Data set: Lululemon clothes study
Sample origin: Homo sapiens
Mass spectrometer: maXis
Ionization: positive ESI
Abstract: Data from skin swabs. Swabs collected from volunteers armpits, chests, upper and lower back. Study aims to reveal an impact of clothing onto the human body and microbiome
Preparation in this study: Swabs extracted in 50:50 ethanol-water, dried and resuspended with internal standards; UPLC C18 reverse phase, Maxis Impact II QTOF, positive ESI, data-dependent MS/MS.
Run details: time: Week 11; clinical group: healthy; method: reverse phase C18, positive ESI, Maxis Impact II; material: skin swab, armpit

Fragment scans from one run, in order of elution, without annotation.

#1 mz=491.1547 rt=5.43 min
mass | abundance (%)
----- | -----
92.0245 | 25
93.0705 | 25
125.0910 | 25
127.0744 | 32
185.1128 | 32
201.1642 | 32
237.1481 | 38
243.1722 | 26
308.2467 | 28
329.1720 | 25
334.0979 | 100
335.0965 | 27
489.3236 | 26
489.5619 | 28

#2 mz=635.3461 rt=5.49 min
mass | abundance (%)
----- | -----
111.0785 | 15
119.0843 | 13
137.1207 | 13
204.1438 | 13
227.1299 | 17
249.1134 | 27
274.0634 | 14
409.2180 | 14
463.1940 | 14
496.2293 | 13
597.3535 | 16
632.3709 | 15
633.3674 | 36
635.3401 | 100

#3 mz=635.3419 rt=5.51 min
mass | abundance (%)
----- | -----
148.1231 | 14
153.0940 | 12
189.1092 | 17
191.1109 | 11
211.0966 | 15
215.1113 | 11
228.1277 | 19
249.1092 | 24
346.1635 | 12
371.0420 | 11
409.2224 | 18
475.7855 | 12
632.3678 | 12
635.3401 | 100

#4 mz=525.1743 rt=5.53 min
mass | abundance (%)
----- | -----
106.0554 | 6
193.1563 | 6
195.0986 | 6
199.1444 | 7
219.1431 | 7
251.1655 | 7
295.2101 | 6
320.1568 | 6
360.2794 | 13
361.2867 | 7
391.1943 | 5
505.3567 | 8
523.3133 | 6
525.1738 | 100

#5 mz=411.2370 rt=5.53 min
mass | abundance (%)
----- | -----
173.0975 | 9
193.0816 | 11
195.1042 | 9
201.1532 | 10
205.0954 | 10
215.1083 | 9
237.0779 | 9
237.1485 | 10
247.0542 | 10
261.1122 | 9
263.1208 | 10
275.9990 | 9
395.2499 | 9
411.2351 | 100

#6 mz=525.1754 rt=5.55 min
mass | abundance (%)
----- | -----
125.0993 | 4
133.1015 | 3
143.1151 | 4
151.1118 | 3
175.1075 | 3
245.0736 | 5
311.1979 | 3
312.1788 | 3
333.0937 | 4
337.2730 | 3
351.1460 | 3
454.2585 | 3
489.3596 | 4
525.1736 | 100

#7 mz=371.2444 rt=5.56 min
mass | abundance (%)
----- | -----
123.0768 | 51
125.1356 | 51
129.0645 | 46
130.0444 | 100
135.0786 | 51
179.0348 | 49
197.1120 | 51
206.1977 | 52
268.2650 | 95
269.2600 | 59
291.1827 | 57
319.2415 | 52
351.2617 | 51
369.2777 | 94

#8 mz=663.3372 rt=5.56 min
mass | abundance (%)
----- | -----
169.1067 | 10
211.0960 | 17
227.1304 | 12
228.1378 | 14
249.1092 | 15
255.1387 | 9
297.1943 | 12
379.2574 | 13
437.2093 | 16
475.2281 | 26
624.3540 | 15
649.4467 | 11
661.4283 | 12
663.3343 | 100

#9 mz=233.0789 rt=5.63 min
mass | abundance (%)
----- | -----
101.0640 | 18
123.1165 | 24
155.9753 | 12
208.2385 | 4
217.0898 | 18
223.1050 | 7
233.0766 | 100

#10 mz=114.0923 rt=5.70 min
mass | abundance (%)
----- | -----
80.0543 | 23
114.0912 | 100

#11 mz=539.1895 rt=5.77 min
mass | abundance (%)
----- | -----
118.0870 | 5
119.0846 | 5
123.0792 | 5
165.0962 | 5
165.1269 | 4
181.0873 | 4
196.1461 | 4
227.1310 | 4
267.1713 | 5
272.2307 | 5
279.2377 | 5
374.1906 | 5
537.2827 | 6
539.1881 | 100

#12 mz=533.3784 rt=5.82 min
mass | abundance (%)
----- | -----
95.0504 | 37
121.0682 | 43
125.0958 | 79
149.1284 | 37
150.0613 | 54
173.1230 | 47
227.1329 | 38
231.1669 | 38
250.1348 | 39
303.1674 | 46
347.2206 | 40
369.7201 | 45
417.2690 | 38
531.3675 | 100

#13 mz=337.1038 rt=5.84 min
mass | abundance (%)
----- | -----
111.0786 | 14
123.1034 | 16
127.1150 | 13
157.1142 | 18
179.0961 | 18
183.1376 | 14
253.2147 | 20
256.2278 | 20
295.2339 | 14
297.2185 | 17
317.2060 | 18
318.3314 | 14
335.2194 | 13
337.1049 | 100

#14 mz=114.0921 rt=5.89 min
mass | abundance (%)
----- | -----
114.0492 | 14
114.0921 | 100

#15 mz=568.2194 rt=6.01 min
mass | abundance (%)
----- | -----
105.0325 | 25
149.0615 | 100
183.0975 | 18
193.0860 | 89
218.1304 | 18
263.1341 | 20
295.0838 | 23
309.1607 | 22
341.1015 | 98
342.0670 | 18
342.1131 | 51
565.2927 | 27
565.3652 | 33
566.3719 | 28

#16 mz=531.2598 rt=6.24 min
mass | abundance (%)
----- | -----
89.0598 | 24
127.1501 | 17
144.0820 | 17
151.1148 | 19
166.0973 | 18
177.1152 | 33
196.0851 | 17
309.1857 | 21
451.2311 | 19
511.3345 | 19
528.0222 | 17
528.2968 | 17
529.3474 | 17
531.2570 | 100

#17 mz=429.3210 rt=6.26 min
mass | abundance (%)
----- | -----
121.0993 | 22
123.1195 | 23
148.0874 | 21
151.1053 | 23
193.1212 | 23
267.1527 | 23
274.0946 | 23
332.2320 | 23
340.2641 | 27
355.2723 | 27
385.1499 | 22
397.3252 | 23
427.3706 | 22
429.3202 | 100

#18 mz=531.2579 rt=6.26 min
mass | abundance (%)
----- | -----
89.0620 | 21
133.0854 | 16
177.1240 | 15
189.1111 | 18
239.1400 | 16
276.2065 | 19
343.2472 | 21
352.1897 | 16
411.3086 | 26
451.3661 | 36
452.3643 | 18
513.3444 | 28
529.3482 | 22
531.2590 | 100

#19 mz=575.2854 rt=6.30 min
mass | abundance (%)
----- | -----
133.0908 | 10
159.1000 | 7
221.1406 | 7
227.1284 | 6
243.1199 | 6
263.2146 | 6
301.1453 | 6
371.2428 | 11
415.2318 | 7
455.3297 | 8
495.3863 | 14
573.2985 | 9
573.3432 | 26
575.2870 | 100

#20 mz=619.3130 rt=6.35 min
mass | abundance (%)
----- | -----
85.1048 | 5
125.1090 | 5
195.0589 | 6
195.1282 | 5
243.1168 | 5
265.0984 | 5
319.2220 | 5
499.3597 | 10
500.3580 | 5
539.3641 | 7
539.4116 | 13
617.3671 | 19
617.4185 | 5
619.3095 | 100

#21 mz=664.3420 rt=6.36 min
mass | abundance (%)
----- | -----
133.0824 | 10
171.0990 | 10
265.1406 | 12
313.2603 | 10
339.1581 | 11
543.3833 | 58
544.3930 | 16
559.3742 | 12
583.4396 | 23
661.3953 | 18
661.4512 | 23
661.9072 | 14
662.4670 | 11
664.3384 | 100

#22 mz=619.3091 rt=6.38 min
mass | abundance (%)
----- | -----
111.1229 | 18
118.0892 | 18
129.0919 | 17
290.2055 | 18
318.6874 | 20
355.2412 | 17
368.2972 | 15
433.3266 | 17
499.3617 | 38
500.3586 | 28
540.4216 | 15
617.3794 | 25
617.4163 | 45
619.3093 | 100

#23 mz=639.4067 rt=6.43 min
mass | abundance (%)
----- | -----
95.0852 | 12
137.1326 | 14
184.0731 | 56
185.0750 | 16
227.1240 | 16
227.1840 | 13
435.3468 | 10
539.4202 | 14
556.4243 | 13
561.3942 | 37
562.3931 | 10
603.4092 | 12
637.4005 | 21
639.4070 | 100

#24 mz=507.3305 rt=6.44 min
mass | abundance (%)
----- | -----
125.0906 | 10
133.0872 | 15
137.1161 | 10
147.0875 | 8
174.1076 | 9
201.1650 | 9
213.1674 | 9
263.1886 | 9
279.1528 | 9
315.2193 | 11
344.2504 | 9
429.3161 | 11
505.3431 | 9
507.3280 | 100

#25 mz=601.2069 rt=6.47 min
mass | abundance (%)
----- | -----
133.0856 | 9
141.0833 | 6
189.1122 | 6
195.0683 | 9
197.1040 | 6
220.1558 | 6
231.1033 | 6
233.0770 | 20
381.0917 | 14
381.2386 | 6
382.0930 | 6
387.7167 | 7
479.1604 | 16
601.2051 | 100

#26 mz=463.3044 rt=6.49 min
mass | abundance (%)
----- | -----
89.0254 | 14
116.0573 | 12
127.0366 | 11
135.0627 | 12
162.0983 | 12
162.1364 | 11
184.0851 | 21
194.1432 | 13
199.0913 | 17
217.0730 | 11
268.1847 | 13
302.1765 | 13
307.2659 | 12
463.3058 | 100

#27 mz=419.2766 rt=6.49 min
mass | abundance (%)
----- | -----
86.1035 | 25
98.0363 | 32
121.1011 | 33
125.1337 | 27
127.1129 | 27
141.0525 | 27
177.1191 | 25
221.1172 | 28
240.1576 | 27
269.1313 | 35
316.2992 | 27
339.1562 | 39
380.7489 | 32
419.2812 | 100

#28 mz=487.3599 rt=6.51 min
mass | abundance (%)
----- | -----
85.1214 | 8
93.0688 | 10
143.1102 | 8
213.1619 | 8
227.1064 | 8
298.2292 | 9
313.2747 | 8
325.1976 | 8
353.2807 | 9
395.2901 | 8
407.3338 | 16
479.3154 | 8
485.3434 | 31
487.3597 | 100

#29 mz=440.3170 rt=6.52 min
mass | abundance (%)
----- | -----
95.0906 | 81
113.0583 | 60
133.0870 | 100
133.1187 | 55
143.0748 | 53
155.1089 | 50
227.2114 | 66
236.2174 | 57
279.2393 | 55
333.2990 | 53
340.3224 | 91
422.3430 | 91
432.8220 | 66
438.3683 | 55

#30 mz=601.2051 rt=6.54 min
mass | abundance (%)
----- | -----
121.1078 | 28
134.0925 | 27
136.0296 | 26
184.0717 | 29
221.1620 | 27
227.1284 | 35
246.1354 | 29
305.0325 | 32
320.2038 | 30
381.1043 | 30
548.2648 | 26
583.4343 | 32
599.3477 | 31
601.2039 | 100

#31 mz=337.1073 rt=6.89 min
mass | abundance (%)
----- | -----
149.0112 | 14
149.0987 | 15
179.1784 | 19
199.0083 | 18
217.0370 | 25
235.0458 | 16
263.2173 | 19
277.1974 | 17
302.2239 | 16
313.1464 | 36
319.1628 | 14
327.2107 | 22
335.1838 | 29
337.1022 | 100

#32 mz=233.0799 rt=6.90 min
mass | abundance (%)
----- | -----
98.9748 | 64
100.9660 | 76
147.1187 | 97
163.1059 | 67
169.9491 | 100
177.1635 | 79
215.0991 | 48
215.1634 | 58
229.9083 | 55

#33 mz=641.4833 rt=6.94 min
mass | abundance (%)
----- | -----
133.0862 | 20
177.1092 | 22
178.1199 | 20
221.1236 | 23
231.1239 | 25
231.1707 | 22
255.2294 | 28
271.2596 | 29
313.2457 | 21
359.3243 | 27
435.3216 | 65
453.2571 | 21
489.1743 | 21
641.4770 | 100

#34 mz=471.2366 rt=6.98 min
mass | abundance (%)
----- | -----
95.0753 | 8
97.0702 | 7
133.0999 | 5
143.0863 | 7
193.1587 | 5
233.0773 | 6
237.1265 | 7
245.1356 | 6
247.0381 | 6
271.2089 | 7
345.2556 | 7
449.2126 | 8
469.3024 | 11
471.2359 | 100

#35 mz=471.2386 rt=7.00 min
mass | abundance (%)
----- | -----
124.1200 | 5
149.1296 | 6
181.0795 | 5
192.1810 | 5
257.1633 | 5
313.2162 | 5
355.2864 | 5
391.3398 | 5
392.3640 | 5
433.3226 | 7
469.2921 | 10
469.3169 | 8
469.3620 | 5
471.2381 | 100

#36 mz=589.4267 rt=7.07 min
mass | abundance (%)
----- | -----
147.1197 | 10
168.1198 | 8
254.1359 | 12
269.1127 | 9
297.2338 | 10
317.1794 | 10
318.2478 | 9
411.2475 | 12
465.2564 | 10
483.3587 | 9
564.2542 | 9
586.4476 | 9
587.3910 | 11
589.4298 | 100

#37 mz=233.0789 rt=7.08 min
mass | abundance (%)
----- | -----
103.0807 | 30
177.1303 | 22
187.1299 | 16
197.1019 | 23
233.0800 | 100

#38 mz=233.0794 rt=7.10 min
mass | abundance (%)
----- | -----
124.0869 | 20
216.0888 | 18
231.1706 | 4
233.0805 | 100

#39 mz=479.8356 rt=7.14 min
mass | abundance (%)
----- | -----
89.0617 | 65
133.0867 | 100
134.0900 | 38
143.0772 | 34
177.1133 | 70
223.0967 | 32
232.1307 | 48
276.1515 | 32
283.1801 | 52
320.1821 | 35
366.7432 | 34
405.2585 | 35
471.3205 | 67
471.8185 | 49

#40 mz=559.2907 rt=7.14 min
mass | abundance (%)
----- | -----
133.0865 | 6
151.0729 | 5
166.1111 | 6
195.0627 | 7
233.0875 | 5
277.2115 | 5
283.2622 | 5
285.1456 | 6
305.1435 | 6
308.1985 | 5
439.3351 | 5
479.3928 | 14
523.0906 | 5
559.2888 | 100

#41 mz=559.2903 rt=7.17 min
mass | abundance (%)
----- | -----
141.1662 | 5
153.0869 | 5
187.0885 | 5
213.0459 | 4
240.0930 | 5
296.2690 | 5
391.2792 | 5
435.3356 | 5
439.3332 | 8
479.3974 | 12
480.3280 | 6
506.1820 | 5
539.4271 | 5
559.2898 | 100

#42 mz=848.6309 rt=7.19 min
mass | abundance (%)
----- | -----
89.0625 | 9
114.1388 | 8
133.0889 | 13
177.1126 | 18
196.0265 | 7
209.1188 | 9
281.1216 | 8
330.3139 | 8
396.2033 | 7
403.2530 | 8
515.2533 | 18
515.2784 | 9
559.2755 | 9
848.6317 | 100

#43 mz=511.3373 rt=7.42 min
mass | abundance (%)
----- | -----
89.0592 | 28
133.0852 | 17
165.1317 | 14
166.0876 | 12
177.1121 | 26
300.3023 | 14
377.2118 | 22
395.7264 | 13
455.3114 | 13
493.4152 | 23
500.3441 | 15
500.8483 | 17
509.3561 | 15
511.3347 | 100

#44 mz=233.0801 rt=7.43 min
mass | abundance (%)
----- | -----
149.1134 | 9
233.0766 | 100

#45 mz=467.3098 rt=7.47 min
mass | abundance (%)
----- | -----
89.0591 | 16
117.0914 | 11
133.0840 | 28
144.0769 | 11
177.1078 | 14
182.0022 | 11
210.1081 | 13
299.2954 | 13
349.1840 | 11
351.2035 | 14
377.2121 | 14
449.3775 | 15
456.8124 | 18
467.3080 | 100

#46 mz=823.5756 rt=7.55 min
mass | abundance (%)
----- | -----
219.1462 | 14
234.0704 | 11
241.1459 | 16
247.2422 | 12
291.2850 | 16
311.2825 | 11
361.2679 | 11
384.9490 | 11
410.2890 | 15
459.2002 | 12
652.0890 | 16
665.3883 | 13
676.3958 | 13
823.5724 | 100

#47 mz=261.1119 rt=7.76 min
mass | abundance (%)
----- | -----
167.1063 | 14
213.8753 | 16
224.0560 | 8
237.9227 | 14
244.9280 | 19
259.2532 | 21
261.1097 | 100

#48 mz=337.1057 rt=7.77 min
mass | abundance (%)
----- | -----
107.0720 | 20
129.0852 | 15
237.1214 | 11
257.2559 | 16
319.3135 | 17
321.1203 | 16
324.7670 | 19
327.9582 | 9
329.3300 | 21
335.0503 | 10
335.1808 | 13
335.2253 | 23
337.1058 | 100

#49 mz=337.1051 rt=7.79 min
mass | abundance (%)
----- | -----
223.0992 | 10
276.8662 | 7
335.1762 | 7
335.2279 | 12
337.1048 | 100

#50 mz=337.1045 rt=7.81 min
mass | abundance (%)
----- | -----
189.0024 | 10
209.0357 | 7
273.0591 | 5
290.8568 | 4
291.2407 | 9
300.8655 | 4
318.9144 | 7
334.1098 | 8
335.1444 | 9
335.1813 | 11
335.2200 | 9
337.1027 | 100

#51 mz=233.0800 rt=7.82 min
mass | abundance (%)
----- | -----
119.0823 | 100
124.0332 | 84
191.0971 | 37
208.9752 | 69
209.0904 | 34
218.1096 | 53

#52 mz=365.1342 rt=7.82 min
mass | abundance (%)
----- | -----
95.0697 | 12
114.0662 | 25
115.1129 | 13
163.0020 | 8
173.1551 | 11
175.1393 | 15
181.0845 | 22
201.1645 | 18
242.9863 | 11
243.1012 | 15
285.0243 | 13
310.1486 | 10
349.2233 | 11
365.1324 | 100

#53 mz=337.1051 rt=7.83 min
mass | abundance (%)
----- | -----
97.0999 | 6
149.1307 | 5
323.0747 | 5
335.1955 | 5
335.2319 | 4
335.2574 | 6
337.1024 | 100

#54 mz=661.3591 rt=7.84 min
mass | abundance (%)
----- | -----
101.1023 | 7
117.0897 | 7
147.0997 | 5
232.0547 | 5
261.1079 | 6
276.1777 | 6
283.2217 | 6
467.8263 | 9
521.8748 | 6
541.4006 | 16
542.4108 | 14
581.4547 | 8
650.8791 | 6
661.3555 | 100

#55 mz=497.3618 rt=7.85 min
mass | abundance (%)
----- | -----
165.1268 | 31
204.1070 | 26
241.1490 | 27
332.1253 | 33
379.2383 | 25
381.2754 | 100
406.3814 | 29
423.2904 | 25
439.3180 | 41
489.2322 | 26
494.5615 | 42
495.3677 | 33
495.5744 | 37
497.3580 | 94

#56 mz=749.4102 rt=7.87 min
mass | abundance (%)
----- | -----
117.0932 | 4
173.1521 | 4
175.1351 | 4
233.1779 | 7
234.1612 | 4
239.0803 | 5
327.7584 | 5
376.6590 | 5
397.2510 | 5
549.2187 | 4
629.4604 | 22
647.4574 | 6
746.4843 | 4
749.4056 | 100

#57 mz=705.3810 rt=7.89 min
mass | abundance (%)
----- | -----
158.0866 | 9
179.1120 | 9
189.1090 | 9
213.1062 | 10
243.9711 | 10
409.2281 | 10
465.2320 | 10
585.4323 | 17
601.9032 | 11
672.4901 | 10
702.5655 | 12
703.4302 | 10
703.4988 | 10
705.3820 | 100

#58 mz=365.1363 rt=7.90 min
mass | abundance (%)
----- | -----
117.0912 | 17
173.1366 | 17
185.1318 | 10
195.0706 | 14
209.1276 | 15
243.0885 | 11
271.7965 | 13
305.0002 | 17
327.0633 | 4
362.2029 | 21
363.1662 | 20
363.2079 | 12
365.1350 | 100

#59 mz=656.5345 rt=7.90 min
mass | abundance (%)
----- | -----
89.0597 | 30
117.0918 | 37
133.0862 | 37
157.0991 | 20
175.1127 | 19
175.1312 | 20
230.9363 | 20
249.1682 | 20
338.0853 | 16
369.2178 | 17
380.2391 | 18
421.9511 | 16
490.3819 | 20
656.5287 | 100

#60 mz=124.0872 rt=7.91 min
mass | abundance (%)
----- | -----
124.0862 | 100

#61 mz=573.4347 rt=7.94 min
mass | abundance (%)
----- | -----
135.0441 | 4
191.1827 | 5
219.0667 | 6
245.1551 | 4
267.1746 | 5
279.1579 | 4
480.3754 | 4
481.3405 | 4
530.9725 | 5
543.3790 | 5
555.3843 | 4
555.5063 | 4
570.4836 | 5
573.4340 | 100

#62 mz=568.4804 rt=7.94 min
mass | abundance (%)
----- | -----
89.0508 | 17
117.0826 | 14
133.0865 | 14
221.1408 | 15
222.1429 | 18
265.0759 | 17
283.1840 | 17
313.3099 | 16
327.2081 | 16
357.3522 | 16
398.9729 | 14
484.9474 | 14
551.4560 | 59
568.4787 | 100

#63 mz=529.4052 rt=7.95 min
mass | abundance (%)
----- | -----
167.1061 | 4
170.1265 | 5
178.1172 | 3
190.9022 | 4
193.0378 | 4
243.1452 | 3
361.3254 | 3
363.0157 | 3
405.7483 | 3
409.3545 | 4
508.4473 | 3
513.3130 | 4
527.0478 | 5
529.4061 | 100

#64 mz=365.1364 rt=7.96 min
mass | abundance (%)
----- | -----
133.1097 | 14
155.0298 | 14
173.1398 | 20
181.0153 | 17
181.0555 | 20
199.1364 | 14
213.1709 | 18
255.2063 | 14
279.0752 | 14
285.2335 | 23
293.0012 | 22
301.8931 | 20
363.2548 | 22
365.1357 | 100

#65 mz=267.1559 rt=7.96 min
mass | abundance (%)
----- | -----
100.0958 | 25
109.1022 | 24
167.1267 | 25
168.1116 | 21
194.1351 | 25
206.9740 | 17
249.1471 | 44
251.1598 | 17
265.1476 | 17
267.1532 | 100

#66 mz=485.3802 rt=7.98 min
mass | abundance (%)
----- | -----
97.1019 | 6
115.1092 | 8
117.1205 | 6
173.1290 | 7
173.1537 | 15
174.1472 | 7
202.1204 | 8
215.1114 | 8
278.1538 | 7
285.1455 | 8
289.2358 | 10
439.3746 | 6
481.9915 | 6
485.3809 | 100

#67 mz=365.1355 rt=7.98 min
mass | abundance (%)
----- | -----
159.1000 | 14
169.1250 | 18
181.0846 | 11
187.1481 | 14
223.1310 | 15
292.0537 | 13
309.1710 | 10
322.1841 | 14
332.1980 | 9
339.1779 | 12
348.3123 | 15
363.2048 | 9
363.2503 | 15
365.1364 | 100

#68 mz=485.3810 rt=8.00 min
mass | abundance (%)
----- | -----
87.0484 | 8
107.0729 | 9
135.0486 | 12
173.1511 | 13
227.1301 | 9
230.8608 | 9
231.1886 | 9
233.1145 | 9
234.1769 | 11
292.2202 | 9
445.3134 | 10
447.3034 | 9
467.3611 | 10
485.3815 | 100

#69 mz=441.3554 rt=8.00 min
mass | abundance (%)
----- | -----
85.0313 | 6
129.0532 | 6
155.1434 | 7
181.0898 | 5
202.8996 | 4
203.1266 | 5
224.8787 | 6
243.2098 | 6
341.9707 | 5
389.1055 | 5
423.3680 | 6
438.5147 | 8
439.5162 | 5
441.3539 | 100

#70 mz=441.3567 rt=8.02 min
mass | abundance (%)
----- | -----
179.1151 | 13
196.9839 | 16
217.0906 | 13
231.0641 | 14
253.1423 | 12
389.2634 | 13
396.1974 | 12
405.2708 | 11
422.0955 | 11
424.3693 | 14
424.4554 | 12
438.5241 | 11
439.5048 | 15
441.3557 | 100

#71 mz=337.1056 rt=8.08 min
mass | abundance (%)
----- | -----
123.0794 | 11
127.1332 | 2
295.0054 | 6
334.9191 | 4
335.1852 | 7
337.1059 | 100

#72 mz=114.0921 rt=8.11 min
mass | abundance (%)
----- | -----
109.4245 | 23
114.0917 | 100

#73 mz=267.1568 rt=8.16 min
mass | abundance (%)
----- | -----
75.0655 | 11
111.0807 | 21
191.1054 | 22
191.1880 | 15
208.1125 | 11
222.1011 | 17
249.1371 | 12
250.1503 | 11
265.1437 | 13
267.1590 | 100

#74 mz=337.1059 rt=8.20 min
mass | abundance (%)
----- | -----
185.1296 | 7
193.1013 | 7
211.1548 | 4
335.1791 | 8
335.2325 | 7
337.1044 | 100

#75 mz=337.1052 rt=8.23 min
mass | abundance (%)
----- | -----
137.0571 | 5
223.0951 | 5
267.1564 | 9
277.1233 | 9
300.2077 | 6
310.1607 | 8
319.2860 | 7
320.1869 | 7
335.1749 | 9
337.1023 | 100

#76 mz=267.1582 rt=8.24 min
mass | abundance (%)
----- | -----
147.0847 | 16
191.1130 | 23
199.0959 | 12
209.1185 | 16
217.1159 | 21
249.1079 | 16
265.1461 | 16
267.1551 | 100

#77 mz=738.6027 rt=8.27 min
mass | abundance (%)
----- | -----
145.1232 | 100
184.0770 | 24
217.1816 | 21
282.3044 | 22
289.2385 | 53
420.3786 | 22
433.3567 | 36
465.1429 | 26
505.4111 | 22
577.4720 | 35
649.5239 | 33
721.5832 | 38
736.4729 | 25
738.5986 | 67

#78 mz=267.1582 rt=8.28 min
mass | abundance (%)
----- | -----
113.1263 | 5
209.1831 | 12
213.1334 | 22
226.0246 | 14
228.0591 | 14
249.1455 | 19
251.1819 | 21
267.1588 | 100

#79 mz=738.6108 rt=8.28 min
mass | abundance (%)
----- | -----
115.1132 | 12
145.1210 | 100
145.1477 | 14
171.1202 | 14
224.1065 | 16
289.2384 | 40
290.2397 | 13
323.1041 | 19
433.3510 | 26
438.7913 | 14
574.3737 | 15
631.9775 | 15
721.4854 | 16
721.5897 | 29

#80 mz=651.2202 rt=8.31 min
mass | abundance (%)
----- | -----
117.0899 | 50
145.1212 | 25
157.1245 | 22
173.1176 | 24
175.1309 | 19
183.0760 | 21
233.1728 | 19
239.0911 | 19
301.1770 | 19
336.8315 | 19
337.1057 | 100
339.1013 | 17
619.4637 | 19
649.4532 | 37

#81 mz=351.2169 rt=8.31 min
mass | abundance (%)
----- | -----
181.0902 | 22
209.1196 | 15
217.1523 | 42
277.1686 | 21
312.3309 | 17
331.2953 | 12
349.2032 | 37
351.2129 | 100

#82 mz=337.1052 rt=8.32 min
mass | abundance (%)
----- | -----
109.1042 | 9
176.0474 | 16
291.1529 | 6
294.0757 | 7
307.3009 | 8
335.1341 | 5
335.1843 | 7
337.1068 | 100

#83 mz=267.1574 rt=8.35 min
mass | abundance (%)
----- | -----
82.9435 | 14
209.1221 | 18
233.2088 | 11
249.1465 | 19
265.1210 | 12
267.1541 | 100

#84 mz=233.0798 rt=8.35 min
mass | abundance (%)
----- | -----
191.8908 | 14
215.1901 | 17
233.0761 | 100

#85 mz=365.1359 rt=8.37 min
mass | abundance (%)
----- | -----
123.0416 | 19
165.9852 | 4
204.8759 | 10
228.1548 | 17
343.1208 | 16
365.1398 | 100

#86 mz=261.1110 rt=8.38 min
mass | abundance (%)
----- | -----
209.1595 | 22
241.2046 | 16
242.8684 | 15
243.2068 | 16
261.1103 | 100

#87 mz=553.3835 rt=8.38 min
mass | abundance (%)
----- | -----
111.0954 | 9
115.1116 | 12
166.0648 | 10
173.1550 | 13
174.1576 | 14
211.1255 | 7
214.1543 | 9
305.0736 | 9
314.2408 | 10
359.2494 | 10
389.2314 | 8
503.3621 | 9
551.3409 | 9
553.3812 | 100

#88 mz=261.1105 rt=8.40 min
mass | abundance (%)
----- | -----
99.0724 | 25
210.8831 | 33
242.1712 | 38
243.1595 | 19
259.1152 | 6
261.1087 | 100

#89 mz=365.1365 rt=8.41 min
mass | abundance (%)
----- | -----
175.1345 | 7
179.9425 | 7
181.0555 | 6
189.0029 | 7
219.1438 | 9
221.1175 | 10
223.0941 | 9
258.8716 | 7
363.1676 | 12
365.1375 | 100

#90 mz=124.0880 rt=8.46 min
mass | abundance (%)
----- | -----
83.0630 | 7
124.0869 | 100

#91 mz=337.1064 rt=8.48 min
mass | abundance (%)
----- | -----
163.0728 | 5
304.3707 | 3
318.2170 | 7
319.0666 | 9
335.1326 | 7
335.2108 | 6
337.1017 | 100
